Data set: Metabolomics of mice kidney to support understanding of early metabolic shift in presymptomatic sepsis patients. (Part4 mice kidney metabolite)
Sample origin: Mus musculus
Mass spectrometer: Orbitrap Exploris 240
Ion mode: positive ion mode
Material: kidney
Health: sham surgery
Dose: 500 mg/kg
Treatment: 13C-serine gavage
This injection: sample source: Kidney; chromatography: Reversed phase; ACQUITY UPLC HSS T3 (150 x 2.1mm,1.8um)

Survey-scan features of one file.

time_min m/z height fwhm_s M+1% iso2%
5.75 671.360 1.4e5 3 - -
5.76 298.129 4.3e5 3 - -
5.76 589.354 2.6e5 3 105 -
5.76 558.325 2.2e5 3 - -
5.76 387.176 1.5e5 3 - -
5.76 494.767 1.4e5 3 - -
5.77 540.801 8.3e5 3 66 -
5.77 281.150 4.4e5 3 - -
5.77 504.282 2.9e5 4 27 -
5.77 466.751 2.6e5 3 41 -
5.77 280.118 1.8e5 3 - -
5.77 430.230 1.6e5 3 34 -
5.77 505.256 1.5e5 3 - -
5.78 261.145 1.3e6 3 10 -
5.78 279.134 9.4e5 3 15 -
5.78 401.287 4.5e5 3 - -
5.78 302.160 4.0e5 3 - -
5.78 350.153 3.0e5 3 - -
5.78 360.213 2.6e5 6 - -
5.79 184.097 1.0e6 3 - -
5.79 258.074 1.0e6 3 13 -
5.79 282.143 6.7e5 4 11 -
5.79 290.171 3.0e5 3 - -
5.79 423.224 2.0e5 3 - -
5.79 395.192 1.9e5 3 - -
5.79 246.114 1.8e5 3 - -
5.79 312.154 1.8e5 3 - -
5.79 372.722 1.8e5 3 - -
5.79 116.034 1.6e5 3 - -
5.79 395.229 1.5e5 3 - -
5.79 433.193 1.5e5 3 - -
5.79 320.043 1.4e5 3 - -
5.79 417.175 1.3e5 3 - -
5.79 292.048 1.3e5 3 - -
5.80 237.123 1.3e6 3 15 -
5.80 80.049 5.6e5 106 - -
5.80 269.159 5.0e5 5 15 -
5.80 554.625 3.9e5 3 75 -
5.80 312.130 3.3e5 3 - -
5.80 240.078 2.7e5 3 - -
5.80 449.218 2.2e5 3 - -
5.80 721.865 1.9e5 3 48 -
5.80 449.783 1.5e5 3 - -
5.81 249.127 1.3e6 3 10 4
5.81 118.086 9.2e5 5 - -
5.81 517.275 7.0e5 3 53 -
5.81 136.076 5.9e5 3 - -
5.81 618.365 4.8e5 3 125 -
5.81 228.121 4.5e5 3 - -
5.81 137.060 3.5e5 3 - -
5.81 252.073 1.4e5 3 - -
5.83 265.122 1.2e6 3 - -
5.83 221.170 9.5e5 3 27 -
5.83 218.079 4.9e5 3 - -
5.83 234.178 3.0e5 3 - -
5.83 193.138 3.0e5 2 - -
5.83 467.348 2.5e5 2 - -
5.83 288.192 1.7e5 5 - -
5.84 132.102 5.9e5 2 - -
5.84 143.118 5.0e5 3 - -
5.84 446.273 2.9e5 3 - -
5.84 476.266 2.7e5 3 22 -
5.84 297.145 2.2e5 3 - -
5.84 211.105 2.0e5 3 - -
5.84 230.158 2.0e5 4 - -
5.84 366.218 1.7e5 3 - -
5.84 171.113 1.3e5 3 - -
5.84 430.278 1.3e5 3 - -
5.85 223.108 1.0e6 3 - -
5.85 247.129 3.7e5 3 - -
5.85 373.256 3.0e5 5 17 -
5.85 659.373 2.7e5 3 36 -
5.85 373.281 2.7e5 3 - -
5.85 300.156 1.4e5 3 - -
5.85 533.293 1.3e5 3 - -
5.86 299.190 1.2e6 3 29 -
5.86 157.133 8.1e5 3 - -
5.86 572.259 2.6e5 4 60 -
5.86 607.331 2.2e5 3 71 -
5.86 303.064 1.8e5 3 - -
5.86 336.208 1.6e5 3 - -
5.86 544.765 1.6e5 2 - -
5.86 501.314 1.5e5 3 - -
5.86 523.257 1.4e5 3 - -
5.87 133.049 1.0e6 3 - -
5.87 155.031 1.0e6 3 - -
5.87 101.023 9.4e5 3 - -
5.87 185.128 4.6e5 3 - -
5.87 458.309 2.6e5 3 - -
5.87 145.086 2.6e5 3 - -
5.87 423.235 2.1e5 5 - -
5.87 274.176 1.9e5 3 - -
5.87 642.044 1.4e5 3 123 -
5.88 326.169 1.4e6 3 14 -
5.88 300.217 9.7e5 3 - -
5.88 312.153 4.0e5 3 - -
5.88 290.171 3.4e5 3 - -
5.88 286.176 2.6e5 3 - -
5.88 342.143 1.3e5 3 - -
5.89 256.850 1.0e6 3 44 -
5.89 215.139 3.7e5 4 - -
5.89 522.303 2.9e5 3 - -
5.89 502.298 2.7e5 3 - -
5.89 692.373 2.1e5 3 41 -
5.89 381.211 2.1e5 3 - -
5.89 306.145 2.1e5 3 - -
5.90 359.229 6.8e5 3 - -
5.90 302.160 4.3e5 2 - -
5.90 333.192 2.5e5 3 27 -
5.90 497.739 2.3e5 3 - -
5.90 331.198 2.1e5 3 - -
5.90 135.102 1.9e5 3 - -
5.90 530.265 1.9e5 3 - -
5.90 157.083 1.5e5 3 - -
5.90 117.091 1.5e5 3 - -
5.90 375.260 1.5e5 5 - -
5.91 253.128 7.6e5 3 - -
5.91 407.185 7.1e5 3 21 -
5.91 255.132 4.7e5 5 - -
5.91 501.754 3.9e5 3 - -
5.91 269.160 3.3e5 3 - -
5.91 270.155 1.8e5 3 - -
5.93 456.743 6.4e5 3 40 -
5.93 509.955 3.1e5 3 90 -
5.93 451.259 3.1e5 3 47 -
5.93 258.170 3.0e5 3 - -
5.93 308.197 2.5e5 3 - -
5.93 499.252 2.3e5 3 - -
5.93 350.171 1.6e5 3 - -
5.93 300.199 1.5e5 3 - -
5.93 481.743 1.4e5 3 - -
5.94 159.102 3.5e5 3 - -
5.94 276.180 3.0e5 3 - -
5.94 264.188 3.0e5 3 - -
5.94 85.065 2.8e5 3 - -
5.94 589.109 1.4e5 3 - -
5.94 347.193 1.3e5 5 - -
5.95 278.117 9.5e5 3 - -
5.95 118.086 9.3e5 73 - -
5.95 253.152 4.9e5 3 - -
5.95 300.099 4.9e5 3 - -
5.95 428.287 4.9e5 3 49 -
5.95 476.248 3.5e5 3 35 -
5.95 344.211 3.1e5 3 42 -
5.95 386.213 2.4e5 3 - -
5.95 552.969 1.7e5 3 83 -
5.95 261.090 1.3e5 3 - -
5.96 288.192 6.3e5 3 - -
5.96 526.361 4.9e5 3 58 -
5.96 344.228 3.7e5 3 - -
5.96 310.174 2.5e5 3 - -
5.96 199.144 2.2e5 3 - -
5.96 136.062 1.3e5 4 - -
5.97 336.203 7.3e5 3 - -
5.97 293.190 6.8e5 3 31 -
5.97 361.198 6.2e5 3 - -
5.97 268.127 3.9e5 3 - -
5.97 419.227 3.4e5 3 42 -
5.97 331.198 3.2e5 3 - -
5.97 353.180 2.5e5 5 - -
5.97 351.693 1.9e5 3 - -
5.97 334.161 1.4e5 3 - -
5.98 246.145 6.1e5 3 - -
5.98 335.188 3.1e5 3 - -
5.98 436.570 2.8e5 2 67 -
5.98 722.388 2.6e5 3 80 -
5.98 283.126 2.2e5 3 - -
5.98 671.055 2.2e5 3 152 -
5.98 670.320 2.2e5 3 - -
5.98 443.790 2.1e5 2 68 -
5.98 165.112 2.0e5 3 - -
5.98 447.216 2.0e5 3 - -
5.98 183.149 1.8e5 3 - -
5.98 601.335 1.8e5 3 - -
5.98 290.171 1.6e5 2 - -
5.98 467.962 1.4e5 3 - -
5.98 187.108 1.3e5 7 - -
5.99 255.132 5.2e5 3 - -
5.99 658.341 3.8e5 3 123 -
5.99 519.783 3.3e5 3 - -
5.99 542.042 2.3e5 3 - -
5.99 254.094 2.1e5 3 - -
5.99 332.218 1.8e5 3 - -
5.99 541.792 1.7e5 3 - -
5.99 87.100 1.6e5 3 - -
5.99 120.065 1.6e5 3 - -
5.99 241.095 1.4e5 3 - -
6.00 256.175 6.9e5 3 - -
6.00 133.086 5.3e5 3 - -
6.00 446.243 2.9e5 3 - -
6.00 251.106 2.8e5 3 - -
6.00 362.759 2.3e5 3 - -
6.00 364.755 2.2e5 3 - -
6.00 215.139 1.9e5 3 - -
6.00 533.257 1.8e5 3 - -
6.00 177.112 1.5e5 4 - -
6.02 475.265 1.4e6 3 52 -
6.02 219.134 1.0e6 3 - -
6.02 274.213 6.7e5 3 - -
6.02 267.134 5.5e5 3 - -
6.02 317.179 4.1e5 4 54 -
6.02 359.229 3.1e5 3 - -
6.02 241.116 2.9e5 3 - -
6.02 178.134 2.4e5 3 - -
6.02 354.706 2.0e5 3 - -
6.02 229.118 2.0e5 5 - -
6.02 304.187 2.0e5 6 - -
6.02 375.767 1.9e5 3 - -
6.02 201.123 1.7e5 3 - -
6.02 381.211 1.7e5 3 - -
6.02 538.810 1.6e5 3 55 -
6.03 351.243 4.6e5 3 57 -
6.03 423.259 3.8e5 3 - -
6.03 302.208 2.8e5 3 - -
6.03 171.113 2.3e5 3 - -
6.03 326.169 1.5e5 5 - -
6.04 274.176 1.4e6 3 13 -
6.04 296.158 3.7e5 3 - -
6.04 581.870 3.0e5 3 68 -
6.04 526.827 2.2e5 3 58 -
6.04 221.095 1.7e5 3 - -
6.04 373.245 1.6e5 3 - -
6.05 302.166 8.1e5 3 - -
6.05 313.186 3.8e5 4 - -
6.05 292.133 3.7e5 3 - -
6.05 603.325 3.0e5 3 - -
6.05 433.914 2.4e5 3 75 -
6.05 650.369 2.1e5 3 65 -
6.05 104.053 1.7e5 3 - -
6.05 208.133 1.4e5 7 - -
6.05 330.213 1.3e5 5 - -
6.06 260.160 9.4e5 3 - -
6.06 421.219 7.9e5 3 37 -
6.06 586.772 5.7e5 2 69 -
6.06 242.150 3.9e5 3 - -
6.06 437.187 3.7e5 3 - -
6.06 451.267 3.5e5 3 - -
6.06 453.258 2.9e5 3 24 -
6.06 592.362 2.7e5 2 49 -
6.06 456.767 2.7e5 3 46 -
6.06 306.179 2.6e5 4 37 -
6.06 292.201 2.6e5 3 - -
6.06 458.222 2.4e5 3 - -
6.06 398.738 2.1e5 3 49 -
6.06 282.143 1.8e5 3 - -
6.07 244.154 1.0e6 3 - -
6.07 469.277 6.3e5 3 - -
6.07 822.736 4.9e5 3 145 -
6.07 606.877 4.6e5 2 73 -
6.07 803.728 4.3e5 3 137 -
6.07 135.102 4.1e5 7 - -
6.07 157.083 2.5e5 5 - -
6.07 404.921 2.0e5 3 - -
6.07 617.304 2.0e5 3 78 -
6.07 275.100 1.8e5 3 - -
6.07 536.827 1.6e5 3 - -
6.07 535.801 1.4e5 3 - -
6.08 280.129 1.5e6 3 - -
6.08 492.262 6.9e5 3 48 -
6.08 263.103 2.1e5 2 - -
6.08 316.176 2.0e5 3 - -
6.08 574.831 1.8e5 3 - -
6.08 700.066 1.7e5 4 - -
6.08 605.693 1.3e5 3 - -
6.08 700.733 1.3e5 3 - -
6.09 350.217 1.3e6 3 30 -
6.09 511.250 3.6e5 3 - -
6.09 625.844 2.3e5 3 70 -
6.09 571.286 2.2e5 3 - -
6.09 417.565 2.1e5 3 - -
6.09 386.720 1.9e5 3 47 -
6.09 349.697 1.8e5 4 - -
6.09 584.305 1.6e5 3 - -
6.09 489.267 1.4e5 3 - -
6.11 294.145 1.2e6 3 13 -
6.11 586.339 1.0e6 3 67 -
6.11 213.160 4.4e5 3 - -
6.11 223.117 3.3e5 4 - -
6.11 296.195 3.3e5 2 - -
6.11 388.255 2.9e5 3 - -
6.11 391.563 2.1e5 3 - -
6.11 354.200 2.1e5 3 - -
6.11 316.127 1.4e5 3 - -
6.11 483.251 1.4e5 3 - -
6.11 314.207 1.3e5 3 - -
6.12 247.165 1.3e6 3 - -
6.12 676.358 6.6e5 3 71 -
6.12 113.096 3.5e5 5 - -
6.12 117.091 3.1e5 7 - -
6.12 158.118 2.4e5 5 - -
6.12 359.265 1.9e5 3 - -
6.12 261.144 1.8e5 3 - -
6.12 700.692 1.3e5 3 135 -
6.13 502.290 1.1e6 3 53 -
6.13 348.177 6.4e5 3 - -
6.13 393.221 6.4e5 3 47 -
6.13 223.108 6.3e5 3 - -
6.13 290.171 5.7e5 3 17 -
6.13 507.309 4.6e5 3 70 -
6.13 313.186 3.9e5 3 - -
6.13 222.149 3.1e5 3 - -
6.13 445.636 2.3e5 6 73 -
6.13 601.331 1.7e5 3 59 -
6.13 177.112 1.6e5 3 - -
6.14 225.121 1.0e6 4 8 -
6.14 199.058 6.3e5 6 9 -
6.14 132.102 6.1e5 3 - -
6.14 283.176 4.7e5 3 - -
6.14 276.134 3.5e5 4 - -
6.14 257.093 2.7e5 5 - -
6.14 414.236 2.7e5 3 89 -
6.14 83.049 2.5e5 3 - -
6.14 401.251 2.4e5 3 - -
6.14 600.857 2.2e5 3 - -
6.15 474.293 1.3e6 3 - -
6.15 640.839 1.2e6 3 74 -
6.15 227.079 1.0e6 3 - -
6.15 556.831 9.4e5 3 61 -
6.15 146.060 8.2e5 3 - -
6.15 698.731 5.5e5 3 99 -
6.15 314.181 4.8e5 3 - -
6.15 508.275 4.4e5 3 - -
6.15 352.187 4.1e5 3 - -
6.15 297.154 3.7e5 3 - -
6.15 622.332 3.5e5 3 - -
6.15 305.022 3.3e5 3 - -
6.15 262.119 3.0e5 3 - -
6.15 602.333 2.9e5 3 - -
6.15 830.194 2.0e5 3 - -
6.15 190.107 2.0e5 3 - -
6.15 374.169 1.7e5 3 - -
6.15 751.755 1.4e5 3 - -
6.15 433.302 1.4e5 3 - -
6.15 415.303 1.3e5 3 - -
6.15 700.363 1.3e5 3 - -
6.15 331.198 1.3e5 3 - -
6.15 590.862 1.3e5 6 - -
6.16 527.780 1.4e6 3 55 -
6.16 295.165 1.2e6 3 - -
6.16 253.152 9.1e5 3 9 -
6.16 417.235 7.4e5 3 - -
6.16 387.272 6.9e5 3 - -
6.16 644.337 5.4e5 3 - -
6.16 130.086 4.3e5 3 - -
6.16 415.214 4.0e5 3 42 -
6.16 241.658 3.6e5 3 25 -
6.16 677.390 3.4e5 3 87 -
6.16 72.081 2.7e5 4 - -
6.16 283.129 2.6e5 3 - -
6.16 461.334 2.2e5 4 - -
6.16 482.309 2.1e5 3 - -
6.16 433.243 2.1e5 3 - -
6.16 251.137 2.0e5 4 - -
6.16 334.479 1.7e5 3 - -
6.16 359.229 1.6e5 3 - -
6.16 282.170 1.5e5 3 - -
6.16 419.244 1.4e5 2 - -
6.16 185.165 1.4e5 5 - -
6.17 368.229 9.3e5 3 15 -
6.17 269.147 7.4e5 3 - -
6.17 827.408 6.1e5 3 124 -
6.17 336.179 5.7e5 3 36 -
6.17 671.351 3.6e5 4 - -
6.17 620.807 3.4e5 3 - -
6.17 514.317 3.4e5 3 58 -
6.17 415.748 3.1e5 3 46 -
6.17 328.732 3.0e5 3 - -
6.17 373.245 2.9e5 5 - -
6.17 312.153 2.8e5 3 - -
6.17 134.081 2.5e5 3 - -
6.17 70.065 1.4e5 5 - -
6.17 201.123 1.4e5 8 - -
6.17 129.055 1.3e5 3 - -
6.18 117.055 1.3e6 4 - -
6.18 621.058 4.3e5 3 - -
6.18 209.138 4.2e5 3 - -
6.18 192.069 4.1e5 3 - -
6.18 144.065 3.7e5 3 - -
6.18 632.003 2.7e5 3 109 -
6.18 471.277 1.3e5 5 - -
6.19 289.116 1.2e6 3 18 -
6.19 259.105 9.3e5 3 - -
6.19 421.764 8.7e5 3 48 -
6.19 382.227 3.5e5 3 54 -
6.19 249.123 2.7e5 3 - -
6.19 274.176 2.7e5 3 - -
6.19 497.232 2.7e5 4 - -
6.19 541.650 1.8e5 3 90 -
6.19 615.831 1.7e5 3 - -
6.19 282.143 1.7e5 6 - -
6.19 820.438 1.6e5 3 - -
6.19 615.580 1.4e5 3 - -
6.20 473.761 1.2e6 3 49 -
6.20 243.134 7.1e5 3 - -
6.20 735.402 6.4e5 3 71 -
6.20 490.604 4.3e5 3 66 -
6.20 261.144 4.2e5 3 - -
6.20 401.203 3.6e5 3 - -
6.20 337.685 3.0e5 3 - -
6.20 171.115 2.6e5 3 - -
